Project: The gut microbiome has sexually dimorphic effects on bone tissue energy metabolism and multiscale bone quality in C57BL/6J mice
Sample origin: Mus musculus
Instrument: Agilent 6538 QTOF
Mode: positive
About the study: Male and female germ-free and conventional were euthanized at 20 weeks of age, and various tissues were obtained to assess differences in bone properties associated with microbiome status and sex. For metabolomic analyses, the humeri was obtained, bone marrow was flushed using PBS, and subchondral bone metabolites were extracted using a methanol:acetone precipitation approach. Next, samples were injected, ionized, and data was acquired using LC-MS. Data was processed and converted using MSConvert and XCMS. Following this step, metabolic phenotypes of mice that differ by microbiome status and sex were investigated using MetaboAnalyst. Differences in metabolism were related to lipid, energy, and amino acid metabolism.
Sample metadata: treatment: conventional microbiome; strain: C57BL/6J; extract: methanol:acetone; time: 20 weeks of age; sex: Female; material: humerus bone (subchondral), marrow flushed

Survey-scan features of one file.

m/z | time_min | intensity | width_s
673.330 | 4.14 | 1.3e5 | 10
657.363 | 4.14 | 5.0e4 | 10
340.176 | 4.14 | 1.2e4 | 10
640.354 | 4.21 | 1.4e4 | 11
648.343 | 4.23 | 1.5e4 | 10
646.352 | 4.25 | 2.8e4 | 10
638.367 | 4.25 | 2.0e4 | 11
647.352 | 4.25 | 1.2e4 | 11
105.951 | 4.30 | 4.1e4 | 46
104.300 | 4.32 | 1.2e4 | 7
160.132 | 4.32 | 9.5e3 | 10
103.952 | 4.37 | 8.5e4 | 56
362.189 | 4.37 | 1.4e4 | 8
364.901 | 4.37 | 1.1e4 | 15
717.363 | 4.39 | 9.3e4 | 10
201.928 | 4.39 | 9.1e4 | 30
701.385 | 4.39 | 2.1e4 | 10
203.929 | 4.39 | 1.9e4 | 31
670.356 | 4.39 | 1.3e4 | 12
321.928 | 4.39 | 1.0e4 | 23
662.366 | 4.39 | 9.4e3 | 11
102.127 | 4.46 | 3.9e5 | 29
660.380 | 4.46 | 1.2e4 | 10
337.902 | 4.46 | 1.1e4 | 18
668.367 | 4.48 | 2.5e4 | 11
167.152 | 4.48 | 2.5e4 | 37
122.923 | 4.48 | 2.4e4 | 11
258.896 | 4.48 | 1.0e4 | 12
120.101 | 4.53 | 3.1e4 | 5
104.268 | 4.53 | 2.1e4 | 31
162.109 | 4.55 | 6.4e4 | 8
207.982 | 4.55 | 4.1e4 | 7
208.007 | 4.55 | 1.8e4 | 5
106.108 | 4.55 | 1.7e4 | 15
786.484 | 4.55 | 1.1e4 | 7
200.064 | 4.55 | 9.5e3 | 5
192.010 | 4.57 | 8.0e4 | 10
218.170 | 4.57 | 6.2e4 | 7
188.065 | 4.57 | 3.8e4 | 19
176.062 | 4.57 | 2.1e4 | 11
345.061 | 4.57 | 2.1e4 | 7
232.149 | 4.57 | 2.1e4 | 8
692.369 | 4.57 | 1.2e4 | 10
132.099 | 4.59 | 1.4e5 | 11
192.121 | 4.59 | 1.0e5 | 16
176.035 | 4.59 | 5.7e4 | 15
136.045 | 4.59 | 5.1e4 | 18
154.056 | 4.59 | 4.7e4 | 18
170.028 | 4.59 | 4.2e4 | 14
329.087 | 4.59 | 1.4e4 | 5
310.218 | 4.59 | 1.4e4 | 7
146.056 | 4.59 | 9.7e3 | 14
193.120 | 4.59 | 9.5e3 | 14
332.198 | 4.62 | 6.3e4 | 7
120.124 | 4.62 | 2.0e4 | 16
231.164 | 4.62 | 1.3e4 | 7
120.143 | 4.62 | 1.1e4 | 5
761.388 | 4.64 | 5.6e4 | 8
176.159 | 4.64 | 5.1e4 | 7
226.037 | 4.64 | 1.3e4 | 7
267.107 | 4.64 | 1.3e4 | 8
400.174 | 4.64 | 1.0e4 | 7
392.186 | 4.66 | 2.1e4 | 10
745.408 | 4.66 | 1.9e4 | 10
384.196 | 4.66 | 1.5e4 | 8
690.376 | 4.68 | 1.8e4 | 7
682.394 | 4.68 | 1.5e4 | 10
776.548 | 4.73 | 6.3e4 | 8
774.534 | 4.73 | 2.3e4 | 11
798.527 | 4.73 | 1.6e4 | 11
139.121 | 4.73 | 1.6e4 | 25
162.123 | 4.73 | 1.4e4 | 30
748.516 | 4.75 | 9.2e4 | 8
770.503 | 4.75 | 2.3e4 | 8
192.155 | 4.75 | 1.3e4 | 38
132.075 | 4.78 | 6.0e5 | 11
724.516 | 4.78 | 7.4e4 | 11
752.547 | 4.78 | 6.2e4 | 12
923.611 | 4.78 | 2.6e4 | 7
746.501 | 4.78 | 1.6e4 | 11
780.575 | 4.78 | 1.2e4 | 15
789.511 | 4.78 | 1.1e4 | 18
792.543 | 4.80 | 4.0e5 | 8
814.527 | 4.80 | 9.3e4 | 10
790.527 | 4.80 | 5.8e4 | 11
750.535 | 4.80 | 3.8e4 | 14
830.495 | 4.80 | 3.6e4 | 12
836.509 | 4.80 | 1.5e4 | 15
812.513 | 4.80 | 1.3e4 | 12
772.512 | 4.80 | 1.1e4 | 19
768.544 | 4.82 | 1.4e5 | 10
764.510 | 4.82 | 1.2e5 | 10
786.494 | 4.82 | 3.1e4 | 10
796.572 | 4.82 | 2.0e4 | 8
806.507 | 4.82 | 1.6e4 | 12
203.135 | 4.82 | 1.4e4 | 10
131.046 | 4.82 | 1.2e4 | 11
802.472 | 4.82 | 1.2e4 | 11
120.078 | 4.84 | 4.5e5 | 19
136.074 | 4.84 | 1.2e5 | 19
103.053 | 4.84 | 8.3e4 | 11
123.042 | 4.84 | 5.9e4 | 19
165.050 | 4.84 | 5.0e4 | 12
728.547 | 4.84 | 3.5e4 | 12
119.048 | 4.84 | 3.0e4 | 12
166.083 | 4.84 | 2.9e4 | 12
754.561 | 4.84 | 2.5e4 | 14
182.080 | 4.84 | 2.2e4 | 16
107.045 | 4.84 | 2.2e4 | 11
118.082 | 4.84 | 1.9e4 | 11
147.041 | 4.84 | 1.8e4 | 11
208.112 | 4.84 | 1.7e4 | 12
741.511 | 4.84 | 1.7e4 | 11
762.492 | 4.84 | 1.5e4 | 11
137.106 | 4.84 | 1.2e4 | 75
702.536 | 4.87 | 4.5e4 | 12
726.530 | 4.87 | 2.9e4 | 14
700.519 | 4.87 | 2.9e4 | 10
376.187 | 4.87 | 2.2e4 | 15
387.277 | 4.87 | 2.1e4 | 11
133.028 | 4.87 | 1.6e4 | 10
771.565 | 4.87 | 1.2e4 | 5
812.503 | 4.87 | 1.1e4 | 16
414.698 | 4.87 | 9.9e3 | 5
406.214 | 4.89 | 3.7e4 | 8
172.130 | 4.89 | 2.9e4 | 8
789.433 | 4.89 | 2.6e4 | 8
742.525 | 4.89 | 2.5e4 | 10
414.202 | 4.89 | 2.4e4 | 10
805.411 | 4.89 | 2.2e4 | 8
767.532 | 4.89 | 1.8e4 | 14
782.500 | 4.89 | 1.2e4 | 10
704.409 | 4.89 | 1.2e4 | 7
158.114 | 4.89 | 9.4e3 | 19
744.545 | 4.91 | 1.0e5 | 10
100.109 | 4.91 | 8.5e4 | 31
746.558 | 4.91 | 4.5e4 | 11
716.515 | 4.91 | 4.0e4 | 8
730.566 | 4.91 | 2.3e4 | 14
288.209 | 4.91 | 1.7e4 | 11
738.493 | 4.91 | 1.3e4 | 10
365.293 | 4.93 | 8.5e4 | 8
718.528 | 4.93 | 4.8e4 | 10
704.547 | 4.96 | 2.5e4 | 11
174.143 | 4.96 | 1.7e4 | 14
485.351 | 4.96 | 1.2e4 | 10
229.149 | 4.98 | 6.0e4 | 20
102.053 | 4.98 | 4.0e4 | 16
130.048 | 4.98 | 2.2e4 | 12
192.020 | 4.98 | 1.8e4 | 12
229.976 | 4.98 | 1.4e4 | 12
220.090 | 4.98 | 1.4e4 | 11
148.059 | 4.98 | 1.3e4 | 12
692.516 | 4.98 | 1.1e4 | 7
214.003 | 5.00 | 2.6e4 | 15
274.196 | 5.05 | 1.1e4 | 12
124.086 | 5.07 | 1.4e6 | 64
138.101 | 5.07 | 1.1e5 | 89
357.209 | 5.07 | 2.6e4 | 12
152.115 | 5.07 | 1.3e4 | 67
179.997 | 5.07 | 1.3e4 | 11
122.068 | 5.09 | 2.9e4 | 14
718.434 | 5.09 | 1.0e4 | 7
428.227 | 5.14 | 4.5e4 | 8
833.464 | 5.14 | 2.4e4 | 8
849.435 | 5.14 | 1.1e4 | 7
436.209 | 5.14 | 1.1e4 | 8
150.012 | 5.18 | 1.3e4 | 15
836.529 | 5.21 | 8.0e4 | 20
858.516 | 5.21 | 2.1e4 | 20
834.509 | 5.23 | 1.0e4 | 18
116.069 | 5.25 | 1.1e5 | 15
812.533 | 5.27 | 3.0e4 | 27
160.031 | 5.27 | 3.0e4 | 14
834.519 | 5.27 | 1.1e4 | 26
840.558 | 5.27 | 1.1e4 | 16
138.052 | 5.30 | 1.1e4 | 14
814.546 | 5.32 | 1.6e4 | 23
194.112 | 5.34 | 3.7e4 | 15
450.237 | 5.37 | 4.4e4 | 8
788.534 | 5.37 | 2.7e4 | 23
877.485 | 5.37 | 1.5e4 | 8
458.228 | 5.37 | 1.3e4 | 8
790.547 | 5.41 | 3.1e4 | 26
566.342 | 5.41 | 1.4e4 | 11
158.114 | 5.46 | 2.8e4 | 16
191.038 | 5.48 | 4.5e4 | 19
130.048 | 5.50 | 3.2e4 | 22
207.010 | 5.50 | 1.3e4 | 19
156.039 | 5.52 | 1.8e4 | 19
144.099 | 5.55 | 4.4e4 | 16
466.326 | 5.57 | 4.9e4 | 11
464.308 | 5.57 | 2.1e4 | 11
438.289 | 5.59 | 7.0e4 | 10
460.270 | 5.59 | 1.4e4 | 12
530.319 | 5.59 | 1.1e4 | 10
472.247 | 5.62 | 4.2e4 | 10
570.247 | 5.62 | 1.7e4 | 11
385.267 | 5.62 | 1.6e4 | 11
480.239 | 5.62 | 1.0e4 | 8
921.509 | 5.62 | 9.7e3 | 8
526.282 | 5.64 | 2.6e5 | 5
502.284 | 5.64 | 5.6e4 | 11
140.066 | 5.64 | 4.3e4 | 15
548.264 | 5.64 | 4.3e4 | 11
528.302 | 5.64 | 2.8e4 | 10
257.141 | 5.64 | 2.2e4 | 14
549.274 | 5.64 | 1.4e4 | 11
524.265 | 5.64 | 1.3e4 | 14
118.082 | 5.66 | 6.3e5 | 16
480.300 | 5.68 | 3.7e4 | 11
341.299 | 5.68 | 1.1e4 | 12
504.297 | 5.71 | 4.4e4 | 11
482.314 | 5.73 | 2.1e5 | 11
454.290 | 5.73 | 5.2e4 | 10
478.290 | 5.73 | 2.2e4 | 11
933.530 | 5.75 | 1.8e4 | 16
651.526 | 5.75 | 1.5e4 | 18
627.526 | 5.77 | 6.4e4 | 15
909.534 | 5.77 | 5.7e4 | 15
454.283 | 5.77 | 5.7e4 | 11
931.517 | 5.77 | 1.6e4 | 15
476.269 | 5.77 | 1.4e4 | 12
887.557 | 5.80 | 2.0e4 | 16
494.264 | 5.84 | 4.0e4 | 8
133.928 | 5.87 | 1.1e4 | 35
449.146 | 5.87 | 1.0e4 | 19
878.557 | 5.89 | 5.8e4 | 8
192.097 | 5.89 | 3.8e4 | 12
451.160 | 5.91 | 3.4e4 | 18
473.140 | 5.91 | 2.6e4 | 15
854.559 | 5.93 | 5.0e4 | 10
838.552 | 5.93 | 1.4e4 | 11
790.566 | 5.96 | 7.5e4 | 8
848.601 | 5.96 | 1.3e4 | 7
834.589 | 5.98 | 1.1e6 | 8
830.555 | 5.98 | 2.8e5 | 10
832.571 | 5.98 | 2.4e5 | 8
856.574 | 5.98 | 1.7e5 | 8
852.538 | 5.98 | 3.8e4 | 8
872.547 | 5.98 | 2.2e4 | 7
506.353 | 5.98 | 2.1e4 | 12
766.569 | 5.98 | 1.7e4 | 10
842.571 | 5.98 | 1.1e4 | 8
810.591 | 6.00 | 5.8e5 | 8
844.515 | 6.00 | 4.0e4 | 7
820.573 | 6.00 | 3.5e4 | 10
818.591 | 6.00 | 2.3e4 | 11
848.544 | 6.00 | 1.7e4 | 7
839.622 | 6.00 | 1.3e4 | 7
835.021 | 6.00 | 1.3e4 | 5
806.556 | 6.02 | 2.2e6 | 7
828.542 | 6.02 | 3.7e5 | 7
796.611 | 6.02 | 6.1e4 | 8
794.591 | 6.02 | 5.9e4 | 11
793.581 | 6.02 | 2.6e4 | 10
886.502 | 6.02 | 1.4e4 | 5
814.556 | 6.02 | 1.3e4 | 11
782.559 | 6.05 | 9.2e5 | 11
804.542 | 6.05 | 1.8e5 | 7
824.642 | 6.05 | 1.2e4 | 5
784.574 | 6.07 | 3.3e5 | 8
768.583 | 6.07 | 1.2e5 | 8
814.616 | 6.07 | 4.4e4 | 8
516.277 | 6.07 | 3.1e4 | 5
778.526 | 6.07 | 2.3e4 | 7
786.592 | 6.09 | 8.0e5 | 7
788.602 | 6.09 | 4.1e5 | 8
760.572 | 6.11 | 1.9e6 | 7
758.560 | 6.11 | 1.2e6 | 7
780.546 | 6.11 | 2.3e5 | 8
772.609 | 6.11 | 9.5e4 | 8
774.621 | 6.11 | 4.5e4 | 7
766.560 | 6.14 | 3.9e4 | 7
798.536 | 6.14 | 3.5e4 | 7
746.596 | 6.16 | 3.8e5 | 7
732.542 | 6.16 | 2.4e5 | 8
744.582 | 6.16 | 2.1e5 | 7
718.565 | 6.16 | 5.3e4 | 10
754.523 | 6.16 | 5.1e4 | 8
730.529 | 6.16 | 2.5e4 | 8
812.543 | 6.16 | 2.1e4 | 7
734.557 | 6.18 | 2.4e6 | 7
756.540 | 6.18 | 4.7e5 | 8
478.320 | 6.18 | 7.2e4 | 18
720.580 | 6.21 | 6.6e5 | 7
706.534 | 6.21 | 2.8e5 | 8
742.562 | 6.21 | 1.1e5 | 8
728.509 | 6.21 | 5.4e4 | 7
772.522 | 6.21 | 3.2e4 | 8
814.497 | 6.21 | 1.7e4 | 8
395.215 | 6.21 | 1.4e4 | 8
692.552 | 6.23 | 5.2e4 | 7
174.143 | 6.27 | 1.3e4 | 7
538.293 | 6.30 | 3.5e4 | 8
113.068 | 6.30 | 1.6e4 | 30
136.110 | 6.30 | 1.5e4 | 119
881.600 | 6.30 | 1.0e4 | 5
853.574 | 6.32 | 4.2e4 | 7
427.292 | 6.32 | 3.3e4 | 7
428.292 | 6.32 | 1.6e4 | 5
875.553 | 6.32 | 1.6e4 | 7
427.788 | 6.32 | 1.6e4 | 5
526.306 | 6.34 | 1.1e4 | 18
220.064 | 6.34 | 1.0e4 | 15
100.109 | 6.36 | 2.4e4 | 80
124.963 | 6.36 | 2.2e4 | 155
133.928 | 6.46 | 1.6e4 | 57
186.100 | 6.50 | 1.3e4 | 5
230.092 | 6.50 | 1.3e4 | 7
560.300 | 6.52 | 3.0e4 | 7
399.339 | 6.55 | 2.0e4 | 11
399.847 | 6.55 | 1.0e4 | 7
813.673 | 6.57 | 5.4e5 | 8
815.688 | 6.57 | 2.3e5 | 10
835.654 | 6.57 | 1.3e5 | 8
434.301 | 6.57 | 4.5e4 | 10
435.302 | 6.57 | 4.2e4 | 10
398.332 | 6.57 | 3.1e4 | 8
398.839 | 6.57 | 1.9e4 | 8
851.628 | 6.57 | 1.3e4 | 8
811.661 | 6.59 | 3.4e5 | 8
787.655 | 6.59 | 1.9e5 | 8
833.645 | 6.59 | 8.0e4 | 7
809.641 | 6.59 | 5.8e4 | 8
801.674 | 6.59 | 4.3e4 | 10
785.646 | 6.59 | 2.7e4 | 8
433.294 | 6.59 | 2.5e4 | 8
799.657 | 6.59 | 1.5e4 | 8
126.961 | 6.59 | 1.2e4 | 120
823.654 | 6.59 | 1.1e4 | 7
385.328 | 6.61 | 1.9e4 | 8
705.582 | 6.64 | 1.3e5 | 4
759.633 | 6.64 | 1.0e5 | 7
707.588 | 6.64 | 1.5e4 | 8
728.565 | 6.64 | 1.2e4 | 8
729.579 | 6.66 | 1.8e4 | 7
393.261 | 6.66 | 1.7e4 | 7
394.261 | 6.66 | 1.7e4 | 5
731.601 | 6.68 | 4.0e5 | 7
366.137 | 6.68 | 8.9e4 | 10
753.577 | 6.68 | 7.9e4 | 7
357.294 | 6.68 | 3.3e4 | 8
344.158 | 6.68 | 3.1e4 | 8
453.838 | 6.68 | 1.2e4 | 8
300.169 | 6.68 | 9.9e3 | 5
703.569 | 6.71 | 1.7e6 | 7
725.546 | 6.71 | 3.2e5 | 7
343.281 | 6.71 | 1.1e5 | 7
184.070 | 6.71 | 9.9e4 | 11
380.246 | 6.71 | 5.4e4 | 5
264.262 | 6.71 | 4.9e4 | 8
730.529 | 6.71 | 2.1e4 | 5
701.551 | 6.71 | 2.1e4 | 8
400.758 | 6.71 | 2.0e4 | 8
717.586 | 6.71 | 2.0e4 | 7
502.494 | 6.71 | 1.6e4 | 7
363.268 | 6.71 | 1.6e4 | 7
744.545 | 6.71 | 1.2e4 | 5
795.463 | 6.71 | 1.1e4 | 7
783.503 | 6.71 | 1.0e4 | 5
372.238 | 6.71 | 1.0e4 | 5
383.787 | 6.71 | 1.0e4 | 7
265.269 | 6.71 | 9.7e3 | 7
370.241 | 6.73 | 4.7e4 | 8
689.554 | 6.73 | 2.6e4 | 7
380.117 | 6.73 | 2.3e4 | 8
793.464 | 6.73 | 1.2e4 | 7
608.386 | 6.73 | 1.1e4 | 7
582.814 | 6.73 | 9.9e3 | 7
358.136 | 6.73 | 9.5e3 | 7
379.751 | 6.75 | 2.3e4 | 10
721.579 | 6.75 | 1.0e4 | 8
719.563 | 6.77 | 4.5e4 | 5
308.102 | 6.77 | 2.0e4 | 8
580.357 | 6.80 | 1.8e4 | 7
133.924 | 6.80 | 1.3e4 | 11
100.953 | 6.84 | 4.0e4 | 154
131.927 | 6.84 | 2.3e4 | 106
480.338 | 6.89 | 1.9e4 | 5
311.628 | 6.91 | 1.4e4 | 7
568.330 | 6.93 | 7.9e5 | 7
590.311 | 6.93 | 2.2e5 | 7
570.346 | 6.93 | 7.4e4 | 7
303.643 | 6.93 | 5.8e4 | 8
606.286 | 6.93 | 2.4e4 | 5
240.095 | 6.93 | 1.8e4 | 11
604.326 | 6.93 | 1.7e4 | 7
524.361 | 6.95 | 4.4e5 | 7
544.330 | 6.95 | 1.5e5 | 7
546.344 | 6.95 | 1.4e5 | 7
281.658 | 6.95 | 4.5e4 | 7
566.317 | 6.95 | 3.6e4 | 7
291.644 | 6.95 | 1.5e4 | 7
562.318 | 6.95 | 1.3e4 | 7
362.109 | 6.95 | 1.1e4 | 10
522.348 | 6.98 | 1.3e5 | 7
280.649 | 6.98 | 1.5e4 | 5
542.319 | 7.00 | 3.8e4 | 8
510.352 | 7.00 | 1.3e4 | 5
